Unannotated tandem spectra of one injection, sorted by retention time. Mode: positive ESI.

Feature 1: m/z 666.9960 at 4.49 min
622.0261 100
558.0104 15
129.0998 12
623.0251 12
540.0088 11
398.0124 9
374.8901 9
602.0247 9
622.1229 9
457.2115 8
582.0189 8
313.1809 8
320.8481 8
146.9642 8
317.2019 8
110.0705 8
467.9074 8
231.1150 7
147.0799 7
446.2108 7
564.7465 7
326.2146 7
331.9528 7
413.0383 7
373.1679 7
268.8548 7
540.0945 7
569.7125 7

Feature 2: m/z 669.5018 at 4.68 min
622.0269 100
540.0051 47
602.0174 23
477.9825 18
623.0336 16
541.0278 11
623.0862 10
491.1932 10
624.0455 10
446.8742 9
508.1255 9
627.7490 9
559.0121 9
189.1098 9
231.1602 9
483.8813 8
489.2611 8
496.8261 8
619.4893 8
267.1560 8
579.8914 8
618.8116 8
244.1764 8
269.9345 8
452.8101 8
593.9283 8
641.5164 8
503.2266 8

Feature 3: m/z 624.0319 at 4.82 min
622.0286 100
540.0037 12
477.9873 5
558.0147 4
393.9683 3
475.9917 3
455.9845 3
624.0308 2
413.9745 2
415.9704 2
331.9525 2
541.0057 2
289.9417 1
351.9579 1

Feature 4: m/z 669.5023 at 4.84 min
622.0286 100
623.0319 28
602.0356 21
558.0118 14
540.0045 14
459.5306 8
147.0533 8
338.8533 8
492.9791 8
585.1400 8
311.0718 8
387.2482 8
438.8680 8
523.2922 7
540.0897 7
581.9991 7
441.0151 7
380.8162 7
211.0347 7
311.9454 7
520.0055 7
445.7783 6
413.9628 6
416.9782 6
624.0393 6
197.0167 6
266.0591 6
303.0276 6

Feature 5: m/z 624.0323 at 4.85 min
622.0287 100
540.0047 11
477.9880 4
558.0148 4
455.9861 3
393.9696 3
475.9927 3
624.0316 2
413.9750 2
415.9700 2
541.0067 1
331.9525 1
457.9803 1
351.9586 1

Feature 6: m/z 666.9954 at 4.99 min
622.0258 100
623.0280 21
540.0078 10
558.0173 9
602.0242 9
624.0373 6
437.9984 6
331.9532 6
454.5209 5
629.4589 5
147.0775 5
238.9249 5
541.0652 5
413.9665 5
300.1027 5
399.7513 5
527.1144 5
174.9815 5
455.9828 5
336.8623 4
352.0234 4
356.8849 4
422.7498 4
465.0655 4
475.9781 4
332.2232 4
621.9560 4
368.9791 4

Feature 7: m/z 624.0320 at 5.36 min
622.0288 100
540.0048 13
477.9877 5
558.0145 4
475.9911 3
393.9693 3
455.9854 2
624.0319 2
413.9751 2
415.9712 2
331.9516 2
541.0063 2
351.9586 1
290.9277 1
289.9413 1

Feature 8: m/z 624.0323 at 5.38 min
622.0291 100
540.0042 11
477.9874 5
558.0152 4
393.9689 3
475.9921 3
455.9866 2
413.9758 2
624.0309 2
331.9532 2
415.9713 2
541.0067 1
351.9584 1

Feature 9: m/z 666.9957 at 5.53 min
622.0256 100
540.0121 15
623.0308 11
624.0366 9
477.2061 7
283.0923 6
520.0061 6
283.1859 6
319.1875 6
532.2654 6
275.1819 6
183.1091 6
432.9957 6
288.0333 5
436.1822 5
627.2963 5
186.0907 5
327.2314 5
124.9391 5
380.7513 5
243.9468 5
341.2617 5
402.1074 5
136.0714 5
415.1133 5
392.0706 5
219.1151 5
237.1216 5

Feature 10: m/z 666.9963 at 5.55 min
622.0260 100
623.0345 22
316.7029 11
355.6876 10
231.0999 10
627.3261 10
276.1687 10
247.0394 10
283.7883 10
477.9871 9
147.9563 9
157.0997 9
110.0705 9
327.0660 9
396.1310 9
540.0126 9
295.1918 9
341.2308 8
476.0229 8
540.2424 8
346.2257 8
567.3286 8
317.1311 8
431.0250 8
201.1338 8
266.1629 8
526.7492 8
571.7735 8

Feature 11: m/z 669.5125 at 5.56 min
622.0270 100
136.0770 22
173.1275 17
602.0198 15
250.1577 14
477.9793 14
624.0294 14
321.0226 14
658.0016 13
155.0882 13
221.1056 13
274.1080 12
327.1415 12
405.2024 12
651.9481 12
524.3387 12
175.0709 12
207.9478 12
235.1210 12
336.9644 11
158.0604 11
540.0075 11
120.0837 11
202.1161 11
616.8604 11
623.0295 11
199.1062 11
310.0911 10

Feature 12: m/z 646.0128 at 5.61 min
644.0091 100
491.8589 16
486.9909 15
312.1597 15
261.0060 14
615.3408 14
120.0793 14
602.0135 13
126.0658 13
326.1500 13
253.1287 13
335.8014 13
450.2001 13
495.9672 13
420.1870 12
215.1755 12
395.0082 12
296.1694 12
300.0819 11
407.7993 11
414.9027 11
629.2293 11
235.1100 11
466.7944 11
201.0239 11
368.1738 11
420.8065 11
309.0454 10

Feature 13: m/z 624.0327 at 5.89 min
622.0296 100
540.0053 12
477.9885 5
558.0151 4
475.9936 3
393.9690 3
455.9855 2
624.0325 2
413.9748 2
331.9525 2
415.9712 2
541.0073 2
351.9590 1

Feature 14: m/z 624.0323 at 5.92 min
622.0289 100
540.0040 12
477.9885 5
558.0136 4
393.9690 4
475.9930 3
624.0330 3
455.9865 2
413.9768 2
415.9710 2
331.9527 2
541.0076 1
351.9582 1
289.9416 1

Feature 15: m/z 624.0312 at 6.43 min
622.0286 100
540.0046 13
477.9872 5
558.0147 4
475.9910 4
393.9687 4
331.9534 2
413.9758 2
624.0332 2
415.9729 2
455.9855 2
541.0071 2
351.9589 1
457.9814 1

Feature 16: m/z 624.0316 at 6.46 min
622.0288 100
540.0045 12
477.9875 6
558.0145 5
475.9924 3
393.9709 3
624.0310 3
455.9856 3
413.9746 2
331.9529 2
351.9586 2
541.0073 2
415.9729 1
457.9837 1

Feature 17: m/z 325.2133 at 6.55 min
325.2128 100
177.1312 19
217.1630 17
103.0782 17
149.0229 16
134.1042 15
123.1218 15
285.2823 15
121.1010 15
175.1421 14
107.0470 14
177.1576 14
235.9052 14
286.9079 14
143.1413 13
251.1871 13
280.1770 12
107.0832 12
142.1205 12
145.1004 12
202.1276 12
323.1669 12
109.0989 12
127.0745 12
217.1982 12
237.0943 12
247.2365 12
95.0863 12

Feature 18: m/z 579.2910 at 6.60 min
301.1396 100
302.1487 26
327.2282 11
277.2099 10
301.1851 9
321.2423 7
147.0825 7
144.0750 7
308.1867 7
227.0178 6
275.1294 6
351.1888 6
361.1823 6
546.3308 6
314.9970 6
309.1922 6
411.2310 6
254.1064 5
277.1344 5
299.1987 5
305.1757 5
229.1522 5
237.9766 5
313.2110 5
429.2816 5
292.9153 5
305.2556 5
162.9077 5

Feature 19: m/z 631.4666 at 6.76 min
327.2261 100
328.2305 29
351.2485 18
321.2390 15
293.2054 13
349.2260 11
325.2142 10
341.1441 10
301.1356 10
279.2359 9
336.2605 9
322.2453 8
283.2613 8
317.1877 8
263.2426 8
365.2542 8
267.0814 8
324.2179 8
172.0125 8
314.2386 8
103.0438 8
341.2102 7
427.3147 7
329.1999 7
337.1030 7
183.1279 7
430.1679 7
335.1388 7

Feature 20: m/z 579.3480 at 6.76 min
579.3449 100
301.1434 25
576.4164 24
114.1003 13
119.0794 13
173.0437 12
282.0931 12
493.2409 12
280.1135 11
95.0843 11
231.2117 11
279.1496 11
521.3303 11
223.2061 10
453.2164 10
468.7978 10
281.1391 10
311.2156 10
202.1330 9
228.0940 9
252.1517 9
327.2363 9
341.2065 9
365.1289 9
577.4088 9
158.0553 9
171.0856 9
423.2688 9

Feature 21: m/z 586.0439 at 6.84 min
558.0136 100
586.0460 29
371.9590 23
475.9850 20
495.9893 16
301.1419 16
187.8599 14
305.1993 12
203.9966 11
311.2578 11
161.1136 11
251.7287 11
351.2588 11
478.9745 11
288.9276 11
303.1713 10
455.9892 10
584.3801 10
332.1648 10
477.0102 10
331.0030 10
210.0309 10
321.1433 10
286.2175 10
352.9335 10
201.1308 9
560.0283 9
378.9649 9

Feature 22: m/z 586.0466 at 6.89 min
558.0170 100
586.0425 41
301.1461 37
559.0227 31
285.2208 24
144.0081 16
305.2505 15
329.2372 15
455.9783 15
321.2453 14
117.0901 14
212.9072 14
191.1106 13
248.9764 13
558.1291 13
144.9422 13
268.9916 13
301.2227 12
308.2003 12
475.9980 12
310.0105 12
351.9375 12
427.3476 12
331.0141 12
352.9375 12
372.2545 11
451.3057 11
327.2142 11

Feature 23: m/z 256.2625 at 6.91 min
256.2618 100
173.1301 16
130.1264 14
102.0943 13
164.1556 12
159.1192 11
215.1405 11
177.1627 10
116.1098 10
167.0692 10
186.1855 10
170.0913 10
187.1796 10
254.2487 9
171.1116 8
163.1436 8
167.1411 8
167.0872 8
185.1320 8
189.1591 8
135.1257 8
128.9636 8
159.1367 8
124.1095 7
156.0923 7
203.1431 7
254.0971 7
172.0855 7

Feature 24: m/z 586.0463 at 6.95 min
558.0118 100
586.0429 46
559.0187 31
301.1384 26
413.9772 19
557.8380 17
131.0691 16
455.9873 16
352.0270 15
270.2776 15
188.9924 14
337.9319 14
287.9489 14
290.9186 13
428.3302 13
573.3477 13
177.0543 12
136.0701 12
210.9164 12
268.9786 12
299.1770 12
301.2181 12
441.0152 12
162.0967 12
305.2488 12
393.9638 12
456.9853 12
494.2687 12

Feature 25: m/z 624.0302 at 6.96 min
622.0284 100
540.0032 12
477.9879 5
558.0146 4
455.9852 3
475.9911 3
393.9685 3
415.9710 2
413.9757 2
624.0319 2
331.9523 1
541.0067 1
351.9590 1

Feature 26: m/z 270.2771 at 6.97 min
258.1961 100
159.1140 51
163.1117 50
188.1120 49
109.1004 46
121.1008 44
201.1596 44
157.0984 44
145.1003 43
189.1625 43
203.1439 42
161.0949 40
119.0818 37
143.0856 35
147.0775 35
174.1027 34
215.1389 33
149.0924 31
233.0681 28
217.1521 27
211.1478 26
161.1331 26
228.1496 26
172.0907 26
133.1002 25
147.1164 25
186.2215 25
75.9237 25

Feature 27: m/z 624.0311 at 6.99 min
622.0292 100
540.0042 11
558.0139 4
477.9881 4
393.9693 3
475.9927 2
415.9701 2
455.9853 2
624.0334 2
413.9756 2
541.0051 2
331.9518 1
289.9414 1

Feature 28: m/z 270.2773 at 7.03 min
258.1974 100
270.2792 77
149.0952 71
201.1612 59
163.1109 52
147.1162 49
143.0852 49
145.1047 44
159.1145 43
189.1250 40
100.0753 38
195.1187 38
121.1004 38
199.1440 35
215.1430 35
171.1161 33
189.1606 33
255.2097 33
186.2247 32
123.0796 32
137.1310 29
105.0704 29
217.1593 29
173.1298 27
188.1218 26
135.0776 25
197.1341 25
93.0695 23

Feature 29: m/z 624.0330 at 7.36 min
622.0287 100
540.0057 15
477.9876 7
475.9925 5
558.0157 4
393.9693 4
455.9847 3
413.9762 3
415.9719 3
331.9530 2
624.0344 2
289.9424 2
541.0064 2
351.9601 2
290.9275 1
349.9621 1
457.9837 1
333.9497 1

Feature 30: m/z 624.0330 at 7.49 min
622.0289 100
540.0048 14
477.9892 7
558.0165 5
393.9697 4
455.9870 3
413.9757 3
475.9923 3
331.9536 2
624.0319 2
415.9723 2
541.0070 2
351.9595 1
289.9433 1
274.9302 1
329.9554 1

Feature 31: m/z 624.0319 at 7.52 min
622.0291 100
540.0049 14
558.0163 6
477.9887 5
393.9700 4
475.9914 4
455.9861 3
413.9774 3
624.0298 3
415.9721 2
541.0091 2
331.9537 2
333.9475 1
351.9594 1
289.9411 1
457.9811 1
290.9258 1
291.9370 1
269.9372 1

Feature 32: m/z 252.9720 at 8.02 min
117.9598 100
115.9638 69
119.9549 27
133.9720 13
125.9587 11
229.9551 10
116.9677 9
126.9795 9
138.9324 7
121.0988 7
228.9256 6
97.9963 6
130.9601 6
211.9456 6
110.9755 6
139.8876 6
134.9766 6
144.0488 6
231.9500 6
99.9878 6
192.0738 5
147.1114 5
226.8621 5
247.9644 5
111.9766 5
101.0161 5
126.9645 5
194.1316 5

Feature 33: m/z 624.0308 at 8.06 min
622.0289 100
540.0050 12
477.9875 4
558.0154 4
393.9687 3
475.9921 3
624.0305 3
455.9849 3
331.9521 2
413.9761 2
415.9709 2
541.0053 2
351.9587 1
289.9408 1

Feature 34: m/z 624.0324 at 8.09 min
622.0289 100
540.0053 12
477.9873 5
558.0162 4
393.9693 3
475.9920 3
455.9859 3
624.0325 2
413.9755 2
415.9717 2
331.9538 1
351.9594 1
541.0082 1
457.9823 1

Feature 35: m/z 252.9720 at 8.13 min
115.9621 100
117.9593 57
133.9714 40
116.9690 16
119.9546 13
211.9860 12
116.0044 12
190.8708 11
166.9486 10
132.9236 10
151.0210 9
107.9310 9
197.9555 9
199.1403 9
131.0601 9
213.8859 9
113.9604 9
154.9447 8
169.9385 8
209.9593 8
125.9611 8
126.9826 8
199.8702 8
117.8571 8
142.9510 7
99.9441 7
99.9888 7
123.1195 7

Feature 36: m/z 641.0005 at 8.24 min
602.0235 100
455.9844 20
622.0188 20
379.1165 14
275.8750 14
385.0534 14
603.0273 14
280.1138 14
351.0807 14
540.0107 14
639.1561 13
127.9859 13
542.9211 13
475.1765 13
223.1173 12
444.3446 12
537.1425 12
165.1633 12
232.9344 12
288.8403 12
520.0008 12
267.1401 12
436.8346 12
506.8008 12
618.6592 12
289.9426 12
502.3670 12
464.6671 11

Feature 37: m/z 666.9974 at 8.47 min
622.0274 100
623.0231 55
602.0183 21
477.9898 16
354.9329 14
525.9518 14
140.0758 12
553.0089 12
345.1507 12
513.8237 12
541.0161 12
558.0124 11
641.0070 11
441.9221 11
360.9746 11
315.1770 11
402.3191 11
531.1293 11
171.0079 10
547.9797 10
382.0793 10
211.1514 10
573.9150 10
288.9924 10
295.0795 10
372.9534 10
475.3413 10
247.9058 10

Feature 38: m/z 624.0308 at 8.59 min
622.0285 100
540.0045 11
477.9871 5
558.0151 4
475.9914 3
393.9687 3
455.9850 3
415.9705 2
624.0305 2
331.9528 2
541.0066 2
413.9755 2
351.9580 1
289.9423 1

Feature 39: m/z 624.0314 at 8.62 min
622.0289 100
540.0050 10
477.9876 4
558.0143 4
475.9922 3
393.9698 3
455.9862 2
413.9758 2
624.0314 2
331.9526 2
541.0070 2
415.9716 2
351.9590 1
289.9425 1

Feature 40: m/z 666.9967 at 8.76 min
622.0252 100
623.0226 15
540.0043 11
413.9715 9
477.9822 8
558.0123 8
602.0317 7
320.8341 7
396.7527 7
660.2426 6
566.3116 6
311.8966 6
157.0625 6
504.8696 6
146.1294 6
300.6920 6
545.3740 6
377.0720 6
626.2418 6
226.9160 5
296.0226 5
579.6481 5
393.7060 5
415.9727 5
449.9855 5
475.9966 5
520.0040 5
258.0506 5

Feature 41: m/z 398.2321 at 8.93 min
115.9589 100
133.9691 34
316.9796 14
373.9631 12
247.9320 11
353.9543 11
220.8666 10
136.9489 10
311.9487 9
333.9456 9
393.9689 9
125.9906 8
289.9453 8
227.9306 7
395.9697 7
167.9476 6
355.9531 6
375.9581 6
271.9306 6
334.9379 6
116.9596 6
269.9871 6
210.8732 6
331.9500 6
269.9325 5
326.9855 5
313.9391 5
131.9765 5

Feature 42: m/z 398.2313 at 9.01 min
115.9594 100
133.9687 27
113.9631 16
393.9700 14
277.9708 14
329.9576 13
298.9743 13
254.9192 11
331.9526 11
309.9515 11
311.9498 11
373.9660 11
289.9455 10
313.9416 10
243.9419 10
245.9333 9
229.9166 9
269.9381 9
228.9757 9
247.9284 9
375.9577 9
295.9731 9
332.9410 9
316.9807 8
288.9299 8
248.9100 8
395.9702 8
246.9051 7

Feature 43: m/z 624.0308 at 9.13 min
622.0287 100
540.0045 12
477.9889 5
558.0137 4
393.9683 3
475.9920 3
455.9852 3
624.0317 2
331.9522 2
415.9708 2
413.9748 2
541.0065 1
289.9425 1
351.9586 1

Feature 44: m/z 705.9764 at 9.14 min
644.0052 100
645.0062 35
622.0272 25
352.7995 12
195.0909 12
463.2069 12
486.2193 11
653.1617 11
602.0207 11
635.1168 11
705.9736 11
349.3842 11
582.0214 11
208.0138 11
479.9849 11
639.9752 10
320.0404 10
287.2377 10
359.2429 10
278.0150 10
540.0143 10
331.0106 10
599.6830 10
310.9984 9
334.0408 9
352.1353 9
433.0412 9
533.1647 9

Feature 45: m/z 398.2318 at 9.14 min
115.9592 100
133.9682 24
113.9643 23
247.9299 18
373.9676 16
295.9736 14
333.9483 11
271.9317 10
326.9841 10
316.9849 9
243.9445 9
192.8706 8
227.9279 8
229.9191 8
188.9651 8
228.9729 8
277.9639 8
331.9576 7
245.9359 7
313.9418 7
355.9526 6
110.1123 6
302.8049 6
311.9432 6
269.9448 6
290.9238 6
272.9324 6
246.9238 6

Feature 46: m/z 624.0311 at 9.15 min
622.0287 100
540.0040 12
477.9873 5
558.0138 4
393.9695 3
475.9917 3
455.9858 3
415.9716 2
624.0320 2
413.9757 2
331.9525 2
541.0063 1
289.9410 1
351.9584 1

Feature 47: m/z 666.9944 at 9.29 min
622.0271 100
558.0159 15
623.0257 12
602.0176 8
540.9930 8
342.2354 6
477.9966 6
418.7498 5
480.8822 5
620.5813 5
623.1857 5
335.7030 5
626.1865 5
303.8087 5
448.8051 5
455.9742 5
194.8965 4
351.9567 4
630.1816 4
636.4297 4
416.0490 4
461.1257 4
594.9026 4
621.1133 4
289.9356 4
355.7288 4
479.7409 4
578.9299 4

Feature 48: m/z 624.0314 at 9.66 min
622.0287 100
540.0043 11
477.9878 5
558.0140 4
475.9931 3
393.9686 3
455.9847 2
624.0316 2
415.9700 2
541.0074 2
413.9757 2
331.9526 2
351.9594 1
289.9421 1

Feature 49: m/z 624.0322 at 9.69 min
622.0287 100
540.0048 10
477.9877 5
558.0147 4
393.9702 3
455.9854 3
475.9914 2
624.0317 2
415.9703 2
413.9743 2
541.0067 2
331.9538 1
289.9430 1
351.9592 1

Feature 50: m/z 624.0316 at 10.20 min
622.0288 100
540.0046 12
477.9878 5
558.0160 4
393.9695 3
475.9925 3
455.9869 3
413.9770 2
624.0325 2
541.0067 2
415.9714 2
331.9521 2
351.9586 1
457.9829 1

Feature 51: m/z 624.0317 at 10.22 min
622.0291 100
540.0045 13
558.0155 4
477.9886 4
393.9687 3
475.9925 3
455.9874 3
413.9742 2
624.0320 2
331.9532 2
541.0071 2
415.9727 2
351.9586 1
353.9530 1
290.9268 1
457.9799 1

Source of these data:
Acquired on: maXis
Run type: blank
Study: Cave Bacteria Metabolic Profiling
Tags: Cave Bacteria
